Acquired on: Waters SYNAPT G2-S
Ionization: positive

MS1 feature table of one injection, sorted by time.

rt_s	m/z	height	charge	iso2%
733	335.166	5.1e2	-	-
733	746.545	5.0e2	-	-
733	795.538	5.0e2	-	-
733	638.477	4.8e2	-	-
733	828.656	4.1e2	-	-
733	829.653	4.0e2	-	-
733	831.647	3.8e2	-	-
733	594.371	3.8e2	-	-
733	635.486	3.5e2	-	-
733	862.657	3.5e2	-	-
734	688.483	1.4e3	1	-
734	714.585	6.3e2	1	-
734	813.631	4.9e2	-	-
734	334.338	3.9e2	-	-
734	816.665	3.4e2	-	-
735	870.654	5.3e2	-	-
735	489.292	4.9e2	-	-
735	759.552	3.5e2	-	-
736	473.309	4.2e2	-	-
736	820.563	4.1e2	-	-
736	703.491	3.8e2	-	-
737	745.541	7.8e2	-	-
737	815.667	6.7e2	-	-
737	776.625	6.0e2	1	-
737	551.370	5.4e2	-	-
737	903.732	4.8e2	-	-
737	815.588	4.1e2	-	-
737	794.715	4.1e2	-	-
737	313.185	4.0e2	-	-
737	813.597	3.9e2	-	-
738	505.182	1.1e3	-	-
738	826.621	8.5e2	-	-
738	919.720	5.5e2	-	-
738	773.569	5.3e2	-	-
738	790.563	4.3e2	-	-
738	868.676	4.2e2	1	-
738	733.549	3.7e2	-	-
739	732.508	1.1e3	-	-
739	842.671	5.5e2	-	-
739	583.404	5.1e2	-	-
740	770.561	6.4e2	-	-
740	664.462	4.8e2	-	-
740	614.483	4.1e2	-	-
740	745.527	3.9e2	-	-
740	105.954	3.8e2	-	-
740	717.500	3.8e2	-	-
740	572.488	3.4e2	-	-
741	813.641	5.7e2	-	-
741	667.605	4.9e2	-	-
741	512.376	4.8e2	-	-
741	556.440	4.7e2	-	-
741	820.642	4.5e2	-	-
741	642.530	4.0e2	-	-
741	689.473	3.9e2	-	-
741	664.507	3.7e2	-	-
741	335.169	3.5e2	-	-
742	820.733	6.5e2	-	-
742	600.473	4.5e2	-	-
742	914.676	4.1e2	-	-
742	350.252	4.1e2	-	-
742	734.553	3.7e2	-	-
742	839.650	3.6e2	-	-
742	731.566	3.4e2	-	-
744	539.383	1.6e3	-	-
744	809.570	1.6e3	1	22
744	782.722	1.2e3	1	-
744	778.572	1.1e3	1	-
744	793.591	1.1e3	1	-
744	815.651	9.7e2	-	-
744	327.253	8.5e2	-	-
744	523.410	8.3e2	-	-
744	522.385	7.3e2	-	-
744	790.632	6.0e2	-	-
744	893.693	5.5e2	1	-
744	830.672	5.2e2	-	-
744	350.255	4.8e2	-	-
744	379.194	4.6e2	-	-
744	814.596	4.3e2	-	-
744	754.691	4.2e2	-	-
744	743.525	3.8e2	-	-
744	872.766	3.8e2	-	-
744	430.242	3.5e2	-	-
744	804.591	3.4e2	-	-
744	150.113	3.4e2	-	-
745	827.629	5.9e2	-	-
745	667.562	4.0e2	-	-
745	550.415	3.9e2	-	-
745	905.685	3.8e2	-	-
745	709.415	3.6e2	-	-
746	789.639	1.0e3	-	-
746	516.429	5.3e2	-	-
746	368.425	4.5e2	-	-
746	818.639	4.1e2	-	-
746	383.314	3.5e2	-	-
747	788.640	8.6e2	-	-
747	677.517	3.5e2	-	-
747	598.624	3.5e2	-	-
747	868.683	3.4e2	-	-
748	810.577	7.1e2	1	-
748	733.517	5.2e2	-	-
748	144.982	4.5e2	-	-
748	561.361	4.5e2	-	-
748	473.305	4.4e2	-	-
748	189.113	3.9e2	-	-
748	748.562	3.7e2	-	-
748	735.528	3.6e2	-	-
748	806.659	3.6e2	-	-
748	918.714	3.4e2	-	-
749	230.248	1.4e3	-	-
749	445.258	5.6e2	-	-
749	692.616	5.0e2	-	-
749	756.632	5.0e2	1	-
749	615.578	4.6e2	-	-
749	215.126	4.1e2	-	-
749	909.703	3.7e2	-	-
750	536.164	3.7e3	1	38
750	691.491	1.5e3	-	-
750	919.706	8.2e2	1	-
750	281.051	6.3e2	-	-
750	742.616	5.5e2	1	-
750	771.564	4.9e2	-	-
750	677.475	4.8e2	1	-
750	722.552	4.7e2	-	-
750	776.548	4.6e2	-	-
750	458.274	4.4e2	-	-
750	658.510	4.0e2	-	-
750	484.254	3.6e2	-	-
750	715.480	3.4e2	-	-
751	675.516	7.8e2	1	-
751	902.727	5.8e2	-	-
751	683.509	5.5e2	-	-
751	512.378	4.7e2	-	-
751	828.656	3.8e2	-	-
751	335.125	3.7e2	-	-
751	773.661	3.6e2	-	-
752	688.485	1.1e3	-	-
752	670.561	6.1e2	1	-
752	706.506	6.0e2	-	-
752	790.642	5.7e2	-	-
752	508.582	5.4e2	-	-
752	775.593	3.7e2	-	-
752	551.502	3.5e2	-	-
752	777.539	3.5e2	-	-
752	746.546	3.4e2	-	-
753	601.434	6.6e2	-	-
753	826.632	5.9e2	-	-
753	490.211	3.6e2	-	-
754	667.454	6.6e2	-	-
754	326.378	5.8e2	-	-
754	692.498	4.7e2	-	-
754	693.497	3.8e2	-	-
755	789.627	8.8e2	-	-
755	870.657	5.5e2	1	-
755	876.710	5.3e2	1	-
755	621.450	4.6e2	-	-
756	787.582	3.4e2	-	-
757	570.596	3.4e3	1	-
757	509.327	9.5e2	-	-
757	445.263	9.2e2	-	-
757	522.597	6.1e2	-	-
757	778.581	5.9e2	-	-
757	575.506	5.6e2	-	-
757	764.558	5.2e2	-	-
757	775.542	4.8e2	-	-
757	783.606	4.7e2	-	-
757	549.489	3.5e2	-	-
758	696.650	2.0e3	1	11
758	826.623	7.5e2	-	-
758	654.604	5.8e2	-	-
758	351.141	5.7e2	-	-
758	689.531	4.1e2	-	-
758	761.609	3.9e2	-	-
758	715.484	3.7e2	-	-
758	891.680	3.4e2	-	-
760	816.589	2.4e3	-	-
760	774.546	1.0e3	1	-
760	829.663	7.6e2	-	-
760	775.618	7.4e2	-	-
760	808.738	6.7e2	-	-
760	773.608	4.9e2	-	-
760	393.297	4.8e2	-	-
760	899.782	4.7e2	-	-
760	577.444	4.5e2	-	-
760	795.727	4.3e2	-	-
760	766.689	4.2e2	-	-
760	893.707	4.2e2	-	-
760	557.406	3.9e2	-	-
760	686.557	3.8e2	-	-
760	917.707	3.7e2	-	-
760	760.561	3.7e2	-	-
760	813.686	3.6e2	-	-
760	906.682	3.5e2	-	-
761	787.677	5.6e2	-	-
761	827.641	5.0e2	-	-
761	468.388	4.0e2	-	-
761	668.544	4.0e2	-	-
761	739.574	3.8e2	-	-
761	813.627	3.7e2	-	-
761	675.510	3.4e2	-	-
762	697.654	8.7e2	-	-
